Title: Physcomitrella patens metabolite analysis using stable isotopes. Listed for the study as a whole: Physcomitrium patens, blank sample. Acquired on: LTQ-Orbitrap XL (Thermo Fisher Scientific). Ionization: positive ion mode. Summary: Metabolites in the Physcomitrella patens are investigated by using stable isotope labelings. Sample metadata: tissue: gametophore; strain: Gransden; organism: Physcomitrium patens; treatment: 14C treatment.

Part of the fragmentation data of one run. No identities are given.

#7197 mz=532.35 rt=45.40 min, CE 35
375.19 | 0.024
376.22 | 0.030
431.34 | 0.194
432.28 | 0.388
487.34 | 0.208
488.18 | 1.000
515.30 | 0.013

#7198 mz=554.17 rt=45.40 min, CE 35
335.21 | 0.075
345.18 | 0.099
355.17 | 0.106
370.98 | 1.000
491.33 | 0.072
509.05 | 0.149
509.97 | 0.069
518.88 | 0.276
535.28 | 0.264
536.22 | 0.497

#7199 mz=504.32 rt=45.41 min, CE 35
281.15 | 0.046
282.10 | 0.047
431.07 | 0.011
487.18 | 1.000

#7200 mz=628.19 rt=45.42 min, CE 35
207.18 | 0.163
223.06 | 0.298
355.24 | 0.475
371.04 | 1.000
445.00 | 0.305
572.11 | 0.130
592.32 | 0.243
592.94 | 0.247
609.81 | 0.168
610.54 | 0.180

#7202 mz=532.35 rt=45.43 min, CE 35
375.26 | 0.057
376.34 | 0.013
431.12 | 0.480
432.17 | 0.136
487.15 | 1.000
488.26 | 0.260

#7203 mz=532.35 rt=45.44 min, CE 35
375.32 | 0.029
376.32 | 0.037
431.14 | 0.150
432.14 | 0.464
487.32 | 0.220
488.19 | 1.000

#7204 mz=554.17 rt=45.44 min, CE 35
355.14 | 0.056
371.03 | 1.000
461.49 | 0.037
472.38 | 0.036
491.30 | 0.088
508.25 | 0.086
517.37 | 0.044
518.76 | 0.265
535.60 | 0.388
536.51 | 0.439

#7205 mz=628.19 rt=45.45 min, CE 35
207.10 | 0.180
223.06 | 0.341
355.04 | 0.527
371.01 | 1.000
445.05 | 0.415
572.18 | 0.190
582.20 | 0.115
592.71 | 0.371
609.59 | 0.255
610.42 | 0.137

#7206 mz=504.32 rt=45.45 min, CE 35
281.11 | 0.033
282.17 | 0.045
431.10 | 0.014
487.14 | 1.000

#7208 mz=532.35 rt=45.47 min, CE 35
375.21 | 0.055
376.18 | 0.017
431.15 | 0.455
432.16 | 0.114
487.16 | 1.000
488.16 | 0.291
513.36 | 0.015

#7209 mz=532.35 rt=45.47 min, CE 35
375.36 | 0.028
376.23 | 0.043
431.24 | 0.155
432.17 | 0.502
487.57 | 0.307
488.25 | 1.000

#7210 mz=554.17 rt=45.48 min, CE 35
229.89 | 0.038
335.54 | 0.062
355.03 | 0.069
371.03 | 1.000
424.81 | 0.038
455.42 | 0.039
508.99 | 0.081
518.71 | 0.291
535.29 | 0.260
536.27 | 0.584

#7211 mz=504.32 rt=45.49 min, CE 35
281.09 | 0.034
282.13 | 0.047
431.21 | 0.013
487.16 | 1.000

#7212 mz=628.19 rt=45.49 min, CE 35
207.11 | 0.237
223.17 | 0.348
267.09 | 0.106
355.11 | 0.469
370.92 | 1.000
445.08 | 0.382
582.39 | 0.168
592.60 | 0.403
609.21 | 0.133
610.06 | 0.284

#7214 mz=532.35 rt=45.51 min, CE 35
375.28 | 0.059
376.31 | 0.014
431.16 | 0.448
432.20 | 0.124
487.18 | 1.000
488.26 | 0.250
513.13 | 0.018

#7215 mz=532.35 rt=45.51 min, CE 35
375.27 | 0.027
376.27 | 0.043
431.25 | 0.140
432.22 | 0.390
487.33 | 0.212
488.19 | 1.000

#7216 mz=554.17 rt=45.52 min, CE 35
371.04 | 1.000
461.42 | 0.072
462.38 | 0.058
479.42 | 0.049
491.36 | 0.087
509.05 | 0.059
509.88 | 0.048
518.75 | 0.257
535.28 | 0.338
536.22 | 0.547

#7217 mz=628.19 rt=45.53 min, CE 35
207.16 | 0.157
223.16 | 0.352
355.16 | 0.618
370.93 | 1.000
444.86 | 0.384
571.97 | 0.233
582.34 | 0.208
592.70 | 0.364
609.50 | 0.324
610.37 | 0.131

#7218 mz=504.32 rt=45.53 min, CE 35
281.09 | 0.044
282.17 | 0.060
487.14 | 1.000

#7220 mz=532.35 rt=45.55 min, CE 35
375.21 | 0.056
376.34 | 0.015
431.16 | 0.467
432.14 | 0.122
487.14 | 1.000
488.17 | 0.228
513.24 | 0.013

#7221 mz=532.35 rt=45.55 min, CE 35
375.40 | 0.027
376.33 | 0.037
431.15 | 0.143
432.15 | 0.416
487.29 | 0.225
488.19 | 1.000

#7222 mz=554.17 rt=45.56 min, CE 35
223.21 | 0.090
370.95 | 1.000
444.45 | 0.118
461.31 | 0.163
462.45 | 0.116
491.32 | 0.066
509.22 | 0.090
518.90 | 0.312
535.33 | 0.486
536.33 | 0.542

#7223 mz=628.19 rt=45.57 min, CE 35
207.17 | 0.125
223.04 | 0.254
355.16 | 0.434
370.99 | 1.000
444.93 | 0.261
572.18 | 0.129
582.25 | 0.157
592.75 | 0.414
609.69 | 0.099
610.50 | 0.151

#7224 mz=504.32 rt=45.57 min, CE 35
281.10 | 0.039
282.19 | 0.056
431.12 | 0.010
487.13 | 1.000

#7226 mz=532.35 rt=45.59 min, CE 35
375.22 | 0.050
376.30 | 0.013
431.22 | 0.475
432.30 | 0.136
487.16 | 1.000
488.17 | 0.274
513.32 | 0.012

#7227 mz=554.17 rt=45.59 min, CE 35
355.20 | 0.157
371.03 | 1.000
443.63 | 0.070
461.39 | 0.169
462.29 | 0.156
479.52 | 0.089
518.80 | 0.302
534.88 | 0.113
535.68 | 0.683
536.43 | 0.496

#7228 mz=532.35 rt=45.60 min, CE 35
375.23 | 0.024
376.24 | 0.034
431.16 | 0.155
432.21 | 0.451
487.41 | 0.242
488.24 | 1.000
515.32 | 0.016

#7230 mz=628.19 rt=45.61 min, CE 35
207.22 | 0.123
223.04 | 0.370
355.05 | 0.407
371.04 | 1.000
445.02 | 0.365
572.10 | 0.139
582.09 | 0.093
592.58 | 0.421
609.41 | 0.121
610.19 | 0.206

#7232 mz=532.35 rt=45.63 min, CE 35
375.18 | 0.064
376.24 | 0.016
431.17 | 0.479
432.29 | 0.112
487.20 | 1.000
488.25 | 0.227

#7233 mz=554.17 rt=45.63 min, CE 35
283.50 | 0.067
355.11 | 0.108
370.95 | 1.000
444.61 | 0.075
461.41 | 0.187
462.40 | 0.073
508.81 | 0.067
518.95 | 0.220
535.29 | 0.472
536.27 | 0.609

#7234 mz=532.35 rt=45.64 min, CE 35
375.36 | 0.039
376.29 | 0.055
431.15 | 0.185
432.24 | 0.588
487.65 | 0.644
488.26 | 1.000

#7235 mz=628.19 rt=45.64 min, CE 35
207.10 | 0.149
223.14 | 0.258
355.08 | 0.439
370.99 | 1.000
444.93 | 0.399
572.04 | 0.110
582.23 | 0.084
592.69 | 0.386
609.52 | 0.186
610.29 | 0.173

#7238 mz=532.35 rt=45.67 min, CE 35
375.22 | 0.052
376.14 | 0.018
431.15 | 0.469
432.17 | 0.125
487.17 | 1.000
488.17 | 0.240

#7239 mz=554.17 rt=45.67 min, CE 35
227.19 | 0.065
283.20 | 0.071
355.17 | 0.085
370.98 | 1.000
443.34 | 0.069
518.27 | 0.142
518.91 | 0.254
534.73 | 0.159
535.58 | 0.306
536.33 | 0.686

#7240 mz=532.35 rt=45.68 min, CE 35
375.20 | 0.020
376.28 | 0.043
431.23 | 0.172
432.16 | 0.521
487.59 | 0.408
488.30 | 1.000
515.32 | 0.013

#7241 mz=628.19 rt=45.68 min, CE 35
207.02 | 0.198
223.09 | 0.356
355.16 | 0.428
370.98 | 1.000
444.82 | 0.483
571.98 | 0.134
591.98 | 0.162
592.86 | 0.350
609.42 | 0.213
610.32 | 0.202

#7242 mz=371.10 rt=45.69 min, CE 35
355.09 | 1.000

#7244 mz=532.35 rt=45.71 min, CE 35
375.14 | 0.059
376.34 | 0.016
431.17 | 0.441
432.11 | 0.103
487.20 | 1.000
488.21 | 0.227

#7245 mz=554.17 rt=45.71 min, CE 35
227.35 | 0.111
283.40 | 0.272
370.99 | 1.000
462.58 | 0.085
491.48 | 0.065
509.18 | 0.053
518.34 | 0.115
519.04 | 0.210
535.29 | 0.407
536.37 | 0.662

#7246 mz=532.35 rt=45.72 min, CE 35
375.26 | 0.024
376.32 | 0.038
431.33 | 0.216
432.25 | 0.384
487.24 | 0.172
488.22 | 1.000
515.38 | 0.015

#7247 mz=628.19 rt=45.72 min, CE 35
206.98 | 0.185
223.08 | 0.301
267.07 | 0.065
355.17 | 0.347
371.07 | 1.000
444.88 | 0.306
572.03 | 0.067
592.81 | 0.350
609.59 | 0.113
610.33 | 0.116

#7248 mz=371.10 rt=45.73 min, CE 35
355.08 | 1.000

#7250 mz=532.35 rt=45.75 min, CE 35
375.20 | 0.055
376.22 | 0.013
431.24 | 0.506
432.19 | 0.122
487.13 | 1.000
488.22 | 0.279

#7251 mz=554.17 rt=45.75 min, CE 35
227.28 | 0.133
283.38 | 0.242
340.48 | 0.148
355.14 | 0.081
371.04 | 1.000
491.28 | 0.086
518.53 | 0.256
535.05 | 0.078
535.86 | 0.418
536.48 | 0.204

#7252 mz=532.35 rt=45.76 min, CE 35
375.28 | 0.019
376.36 | 0.043
431.36 | 0.226
432.16 | 0.376
487.32 | 0.218
488.17 | 1.000
515.49 | 0.012

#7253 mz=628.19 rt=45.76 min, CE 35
207.02 | 0.171
223.13 | 0.245
355.10 | 0.435
370.90 | 1.000
445.02 | 0.454
582.20 | 0.093
592.45 | 0.271
593.06 | 0.151
609.44 | 0.229
610.25 | 0.187

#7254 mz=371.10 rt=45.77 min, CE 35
355.03 | 1.000

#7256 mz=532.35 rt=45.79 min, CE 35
375.27 | 0.060
376.17 | 0.013
431.15 | 0.475
432.23 | 0.114
487.14 | 1.000
488.26 | 0.282

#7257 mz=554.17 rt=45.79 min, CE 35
227.15 | 0.031
283.25 | 0.148
340.35 | 0.355
370.96 | 1.000
490.53 | 0.070
491.47 | 0.038
509.14 | 0.032
518.71 | 0.307
535.45 | 0.267
536.45 | 0.415

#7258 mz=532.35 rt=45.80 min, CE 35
375.30 | 0.023
376.33 | 0.039
431.32 | 0.198
432.21 | 0.407
487.37 | 0.205
488.28 | 1.000
515.53 | 0.021

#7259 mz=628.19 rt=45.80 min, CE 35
207.09 | 0.158
223.12 | 0.345
267.06 | 0.114
355.07 | 0.464
370.91 | 1.000
444.90 | 0.403
572.12 | 0.121
592.80 | 0.369
609.43 | 0.222
610.39 | 0.138

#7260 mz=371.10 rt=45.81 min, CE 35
355.05 | 1.000

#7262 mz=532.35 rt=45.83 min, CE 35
375.23 | 0.056
376.29 | 0.013
431.15 | 0.490
432.16 | 0.112
487.18 | 1.000
488.21 | 0.241
512.43 | 0.011
513.39 | 0.015
514.26 | 0.018

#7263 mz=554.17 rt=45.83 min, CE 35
227.12 | 0.066
283.36 | 0.190
340.41 | 0.938
355.12 | 0.080
370.90 | 1.000
508.43 | 0.058
517.55 | 0.060
518.78 | 0.390
535.97 | 0.789
537.04 | 0.082

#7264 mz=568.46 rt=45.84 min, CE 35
311.39 | 0.094
328.31 | 0.016
368.41 | 1.000
371.09 | 0.022
394.55 | 0.022
450.38 | 0.012

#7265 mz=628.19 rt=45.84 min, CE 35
207.15 | 0.208
223.13 | 0.294
267.11 | 0.109
355.06 | 0.453
370.97 | 1.000
445.07 | 0.276
582.34 | 0.097
592.52 | 0.404
609.28 | 0.109
610.28 | 0.211

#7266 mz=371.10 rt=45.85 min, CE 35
355.05 | 1.000

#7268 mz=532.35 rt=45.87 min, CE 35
375.16 | 0.067
431.17 | 0.501
432.26 | 0.136
438.21 | 0.027
487.15 | 1.000
488.18 | 0.265
512.42 | 0.041
513.43 | 0.043
514.37 | 0.044
515.42 | 0.037

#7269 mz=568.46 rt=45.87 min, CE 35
311.38 | 0.081
328.34 | 0.019
368.39 | 1.000
371.03 | 0.023
394.40 | 0.024
450.40 | 0.016

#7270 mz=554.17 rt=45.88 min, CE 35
283.39 | 0.099
340.31 | 0.568
355.18 | 0.085
371.06 | 1.000
462.63 | 0.071
508.70 | 0.060
518.87 | 0.376
535.38 | 0.409
536.41 | 0.433
537.29 | 0.050

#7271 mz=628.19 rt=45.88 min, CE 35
207.11 | 0.222
223.19 | 0.283
267.13 | 0.139
354.97 | 0.476
371.01 | 1.000
445.09 | 0.452
592.09 | 0.214
592.80 | 0.240
609.31 | 0.147
610.36 | 0.137

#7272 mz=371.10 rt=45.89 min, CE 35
355.08 | 1.000

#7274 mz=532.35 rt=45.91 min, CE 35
375.25 | 0.063
431.17 | 0.467
432.17 | 0.126
438.47 | 0.043
439.50 | 0.063
487.16 | 1.000
488.28 | 0.224
513.44 | 0.091
514.48 | 0.068
515.45 | 0.049

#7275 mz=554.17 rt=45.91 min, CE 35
340.44 | 0.429
355.12 | 0.169
371.00 | 0.897
461.37 | 0.205
462.32 | 0.109
517.68 | 0.101
518.72 | 0.524
534.36 | 0.106
535.42 | 0.340
536.28 | 1.000

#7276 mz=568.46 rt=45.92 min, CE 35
311.34 | 0.081
328.31 | 0.015
368.37 | 1.000
370.89 | 0.042
394.51 | 0.024
450.33 | 0.020

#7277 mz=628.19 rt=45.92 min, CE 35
207.05 | 0.151
223.10 | 0.249
267.20 | 0.090
355.21 | 0.514
370.98 | 1.000
428.71 | 0.058
445.07 | 0.393
592.70 | 0.375
609.54 | 0.185
610.45 | 0.140

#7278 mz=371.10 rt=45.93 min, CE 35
355.07 | 1.000

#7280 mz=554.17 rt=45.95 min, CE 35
223.20 | 0.013
340.36 | 0.016
354.98 | 0.018
370.95 | 1.000
444.71 | 0.012
518.21 | 0.028
519.01 | 0.106
534.74 | 0.023
535.49 | 0.079
536.33 | 0.177

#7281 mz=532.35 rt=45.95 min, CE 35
375.20 | 0.049
421.46 | 0.014
422.45 | 0.018
431.16 | 0.470
439.46 | 0.072
440.44 | 0.053
458.46 | 0.014
487.16 | 1.000
513.40 | 0.057
514.35 | 0.098

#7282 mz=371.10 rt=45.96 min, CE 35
355.06 | 1.000

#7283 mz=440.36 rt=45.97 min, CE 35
423.16 | 1.000

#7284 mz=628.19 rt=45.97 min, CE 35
207.07 | 0.174
223.12 | 0.352
267.15 | 0.089
355.12 | 0.516
370.91 | 1.000
444.97 | 0.404
592.30 | 0.446
593.11 | 0.112
609.16 | 0.249
609.93 | 0.318

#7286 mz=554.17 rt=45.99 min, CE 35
355.20 | 0.026
370.97 | 1.000
444.81 | 0.011
518.23 | 0.024
518.87 | 0.136
534.59 | 0.016
535.48 | 0.091
536.37 | 0.177
537.45 | 0.016

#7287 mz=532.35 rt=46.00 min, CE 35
375.20 | 0.064
421.49 | 0.013
431.22 | 0.477
438.55 | 0.020
439.46 | 0.060
440.52 | 0.055
487.13 | 1.000
513.39 | 0.040
514.40 | 0.100
515.25 | 0.016

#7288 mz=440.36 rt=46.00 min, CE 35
423.19 | 1.000

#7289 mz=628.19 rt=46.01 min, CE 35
207.03 | 0.193
223.08 | 0.446
267.09 | 0.115
355.21 | 0.431
370.95 | 1.000
445.06 | 0.336
591.34 | 0.172
592.62 | 0.466
609.62 | 0.310
610.41 | 0.108

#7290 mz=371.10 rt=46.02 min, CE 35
355.05 | 1.000

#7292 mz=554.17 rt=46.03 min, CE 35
223.11 | 0.016
355.10 | 0.027
370.44 | 0.110
371.08 | 1.000
444.67 | 0.011
518.77 | 0.177
534.52 | 0.017
536.02 | 0.301

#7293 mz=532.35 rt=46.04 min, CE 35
375.34 | 0.058
431.16 | 0.513
438.29 | 0.012
439.40 | 0.029
440.45 | 0.038
487.17 | 1.000
513.45 | 0.045
514.50 | 0.075
515.20 | 0.017

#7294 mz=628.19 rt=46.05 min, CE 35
207.18 | 0.242
223.13 | 0.342
355.04 | 0.442
370.92 | 1.000
444.89 | 0.426
591.36 | 0.162
592.29 | 0.156
592.92 | 0.356
609.61 | 0.273
610.30 | 0.153

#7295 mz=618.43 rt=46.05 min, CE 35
221.21 | 0.278
225.25 | 0.166
233.19 | 0.274
255.30 | 0.286
270.23 | 0.185
383.19 | 0.268
414.35 | 0.252
490.43 | 0.376
582.42 | 1.000
600.27 | 0.741

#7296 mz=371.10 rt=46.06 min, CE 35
355.04 | 1.000

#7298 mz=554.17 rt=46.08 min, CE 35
223.13 | 0.013
355.15 | 0.019
370.93 | 1.000
509.35 | 0.011
518.33 | 0.016
518.99 | 0.122
534.88 | 0.024
535.66 | 0.114
536.46 | 0.117

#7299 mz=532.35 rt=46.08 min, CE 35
375.16 | 0.048
431.15 | 0.480
439.45 | 0.013
440.37 | 0.013
487.18 | 1.000
513.42 | 0.027
514.42 | 0.046
515.38 | 0.025

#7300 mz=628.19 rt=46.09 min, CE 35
207.15 | 0.164
223.16 | 0.297
355.13 | 0.396
370.92 | 1.000
445.00 | 0.369
591.45 | 0.195
592.34 | 0.156
593.08 | 0.247
609.50 | 0.196
610.43 | 0.367

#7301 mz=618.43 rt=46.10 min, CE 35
221.25 | 0.257
233.13 | 0.235
255.12 | 0.246
360.23 | 0.167
383.34 | 0.233
414.34 | 0.210
490.40 | 0.189
567.48 | 0.158
582.37 | 1.000
600.24 | 0.615

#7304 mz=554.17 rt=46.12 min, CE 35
223.19 | 0.014
355.14 | 0.015
370.92 | 1.000
518.78 | 0.143
534.37 | 0.015
535.29 | 0.042
536.22 | 0.216

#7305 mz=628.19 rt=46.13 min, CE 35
207.19 | 0.243
223.13 | 0.345
266.96 | 0.077
355.03 | 0.425
370.93 | 1.000
444.94 | 0.365
591.44 | 0.103
592.76 | 0.464
609.33 | 0.180
610.13 | 0.192

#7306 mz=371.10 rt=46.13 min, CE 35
355.11 | 1.000

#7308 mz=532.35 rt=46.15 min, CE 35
375.25 | 0.050
431.13 | 0.497
487.16 | 1.000
513.48 | 0.011
514.66 | 0.053

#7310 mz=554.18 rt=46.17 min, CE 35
355.11 | 0.016
370.96 | 1.000
518.10 | 0.025
518.84 | 0.107
534.61 | 0.017
535.40 | 0.059
536.27 | 0.201

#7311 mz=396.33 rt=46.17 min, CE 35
379.18 | 1.000

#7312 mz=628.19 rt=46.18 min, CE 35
191.13 | 0.049
207.13 | 0.164
223.06 | 0.287
296.98 | 0.060
355.07 | 0.378
370.96 | 1.000
445.07 | 0.385
592.60 | 0.365
609.24 | 0.117
610.20 | 0.235

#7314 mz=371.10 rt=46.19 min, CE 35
355.03 | 1.000

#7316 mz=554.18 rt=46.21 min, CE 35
223.20 | 0.014
297.13 | 0.011
311.41 | 0.016
355.14 | 0.021
371.07 | 1.000
518.80 | 0.145
535.96 | 0.260

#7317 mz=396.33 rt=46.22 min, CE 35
379.21 | 1.000

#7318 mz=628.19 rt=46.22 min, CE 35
207.04 | 0.173
223.16 | 0.264
267.07 | 0.059
355.08 | 0.342
370.96 | 1.000
444.99 | 0.343
592.27 | 0.118
592.88 | 0.219
609.16 | 0.186
610.18 | 0.292

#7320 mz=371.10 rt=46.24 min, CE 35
355.07 | 1.000

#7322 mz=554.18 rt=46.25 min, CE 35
199.22 | 0.014
223.05 | 0.012
311.34 | 0.047
355.15 | 0.017
370.95 | 1.000
518.19 | 0.016
518.97 | 0.115
535.08 | 0.026
535.86 | 0.111
536.48 | 0.091

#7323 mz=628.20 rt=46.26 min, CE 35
207.07 | 0.180
223.13 | 0.293
267.15 | 0.079
355.18 | 0.433
370.93 | 1.000
445.04 | 0.276
592.64 | 0.367
608.64 | 0.069
609.51 | 0.146
610.34 | 0.170
